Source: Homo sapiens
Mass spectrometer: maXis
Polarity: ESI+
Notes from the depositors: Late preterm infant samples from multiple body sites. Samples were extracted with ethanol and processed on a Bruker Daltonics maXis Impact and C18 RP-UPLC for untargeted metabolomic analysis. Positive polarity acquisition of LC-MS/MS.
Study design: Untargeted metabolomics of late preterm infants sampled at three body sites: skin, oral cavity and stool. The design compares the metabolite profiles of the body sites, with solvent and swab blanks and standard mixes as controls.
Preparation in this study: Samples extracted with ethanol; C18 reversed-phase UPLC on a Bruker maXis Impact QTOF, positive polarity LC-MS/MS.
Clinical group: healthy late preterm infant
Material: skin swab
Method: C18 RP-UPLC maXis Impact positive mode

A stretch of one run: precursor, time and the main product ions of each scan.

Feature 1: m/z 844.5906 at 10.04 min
117.091 1
157.124 1
175.137 1
186.126 2
337.102 1
447.295 2
505.340 2
563.384 2
621.446 1
679.459 3
680.456 1
795.532 2
842.096 1
844.587 100

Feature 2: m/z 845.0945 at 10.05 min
117.090 2
175.134 1
337.116 2
389.251 1
447.291 2
505.340 2
621.430 1
737.500 2
795.538 1
843.577 12
845.087 100

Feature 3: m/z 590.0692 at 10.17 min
155.078 3
174.072 3
203.096 3
232.112 4
249.061 2
261.137 2
590.068 100

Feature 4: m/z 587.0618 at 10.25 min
117.093 13
155.079 22
174.072 25
203.090 17
204.089 18
232.117 21
389.251 14
409.772 13
438.292 16
438.789 16
447.294 19
467.818 20
505.345 19
558.017 100

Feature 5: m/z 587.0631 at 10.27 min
117.092 10
155.082 10
174.073 22
175.136 10
203.095 16
232.113 11
413.981 10
447.297 12
475.987 18
496.846 10
539.276 10
558.021 100
563.387 11

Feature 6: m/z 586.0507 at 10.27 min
174.073 39
175.133 34
203.093 29
261.141 26
380.246 35
389.251 48
409.267 31
438.293 43
447.293 51
467.311 34
505.345 38
525.355 27
558.019 100
586.047 37

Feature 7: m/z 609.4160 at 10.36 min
117.093 2
155.082 1
174.071 3
203.094 2
232.113 1
233.114 2
261.136 2
371.243 2
389.255 2
539.284 2
563.382 2
609.416 100

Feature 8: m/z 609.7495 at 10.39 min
117.093 2
155.077 1
175.075 2
203.092 1
204.094 1
313.200 1
351.226 2
380.257 1
438.283 1
447.296 2
467.292 1
505.344 3
563.383 2
609.751 100

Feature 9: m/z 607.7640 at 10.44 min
99.082 44
117.094 51
155.080 47
174.072 100
203.092 95
232.114 77
233.115 46
249.063 44
261.142 47
389.255 56
409.269 42
447.292 56
505.335 51
563.387 54

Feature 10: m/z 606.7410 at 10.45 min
155.079 78
174.073 85
175.070 57
175.133 45
203.095 44
232.115 84
261.129 40
313.205 45
389.252 63
409.267 56
447.295 100
467.304 38
505.336 46
563.378 69

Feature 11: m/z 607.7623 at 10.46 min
155.081 48
174.073 96
203.093 75
204.093 35
232.115 100
261.132 39
331.206 49
389.250 57
409.271 46
438.791 54
447.296 45
467.309 36
481.236 37
563.377 71

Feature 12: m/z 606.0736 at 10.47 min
174.074 50
175.072 69
203.091 49
232.117 75
233.111 51
371.244 82
380.253 51
389.256 74
438.793 100
447.297 71
448.299 83
467.818 53
505.336 58
563.377 68

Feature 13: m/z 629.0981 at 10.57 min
155.078 2
174.072 2
175.132 2
203.093 2
204.093 1
380.257 1
447.293 2
467.315 1
496.329 3
505.335 3
621.426 2
626.041 1
629.099 100

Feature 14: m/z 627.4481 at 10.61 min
117.093 5
155.078 5
203.093 6
215.146 5
232.115 8
261.136 5
389.253 6
438.290 5
447.299 5
542.018 7
621.426 5
623.035 7
624.037 100
625.038 18

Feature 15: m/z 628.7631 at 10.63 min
174.071 2
175.073 2
203.094 2
380.249 1
389.256 2
409.267 2
438.295 2
447.297 3
467.310 3
496.338 2
505.342 2
563.374 2
621.418 3
628.764 100

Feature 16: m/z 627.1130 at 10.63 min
389.253 5
438.289 6
542.013 9
560.021 4
621.422 4
623.037 8
624.039 100
625.038 15

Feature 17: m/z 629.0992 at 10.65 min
232.115 1
233.115 1
313.202 1
380.249 1
389.257 2
409.268 2
409.771 1
438.296 1
438.793 1
447.292 4
505.338 3
563.381 3
621.424 2
629.097 100

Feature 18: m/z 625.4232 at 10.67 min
477.992 4
540.010 11
622.033 100
623.035 25

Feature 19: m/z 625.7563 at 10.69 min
393.971 4
477.992 7
540.011 14
541.014 8
558.020 6
622.033 94
623.036 100
624.037 20

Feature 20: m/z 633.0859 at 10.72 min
174.074 7
203.095 7
250.859 6
286.889 13
288.886 9
447.288 7
563.379 7
621.415 6
629.098 12
629.430 100
629.767 96
630.103 42
630.438 14
630.766 5

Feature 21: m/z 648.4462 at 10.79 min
115.080 2
186.124 3
249.063 3
331.205 2
337.105 40
338.112 5
389.252 4
409.271 3
447.302 3
467.315 3
525.859 3
563.380 3
621.423 2
648.444 100

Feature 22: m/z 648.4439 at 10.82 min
117.092 2
337.107 18
338.113 2
351.227 3
389.255 3
409.277 2
447.296 3
467.312 2
496.340 2
505.333 3
525.360 2
563.379 3
621.422 2
648.446 100

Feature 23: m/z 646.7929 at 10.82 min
117.093 29
175.134 22
186.125 21
233.112 22
313.202 28
337.106 100
389.255 25
438.293 28
447.295 54
467.308 31
496.332 29
505.333 42
525.354 22
621.417 26

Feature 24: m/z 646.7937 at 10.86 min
186.124 30
337.108 100
351.227 35
389.253 45
409.272 38
438.290 38
447.296 95
448.298 35
467.812 36
496.331 46
505.344 46
525.351 32
563.387 45
621.422 63

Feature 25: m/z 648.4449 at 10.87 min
337.106 8
338.110 2
380.249 1
389.252 3
409.270 2
438.291 2
447.299 2
467.313 2
496.333 2
505.337 2
525.364 2
563.378 3
621.415 3
648.444 100

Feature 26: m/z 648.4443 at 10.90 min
337.107 9
371.239 2
380.247 1
389.254 3
409.267 2
438.288 3
447.295 2
467.308 2
496.330 2
505.343 3
525.356 2
563.380 2
621.419 2
648.444 100

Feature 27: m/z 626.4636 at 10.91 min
541.012 10
623.035 100
624.036 26

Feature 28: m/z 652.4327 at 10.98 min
209.031 5
337.108 95
338.110 26
447.299 6
621.425 7
648.443 19
648.778 86
648.958 4
649.114 100
649.445 48
649.787 12
650.122 5

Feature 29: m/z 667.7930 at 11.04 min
115.078 2
290.735 2
380.251 2
389.256 3
408.767 2
409.772 2
438.291 4
447.297 3
467.809 3
496.330 5
505.340 3
563.376 3
621.422 3
667.791 100

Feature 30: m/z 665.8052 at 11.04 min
117.092 53
175.132 50
389.250 62
409.774 50
438.782 62
447.295 75
467.827 52
496.337 60
505.345 85
525.356 79
554.378 55
563.383 100
621.423 86
663.469 73
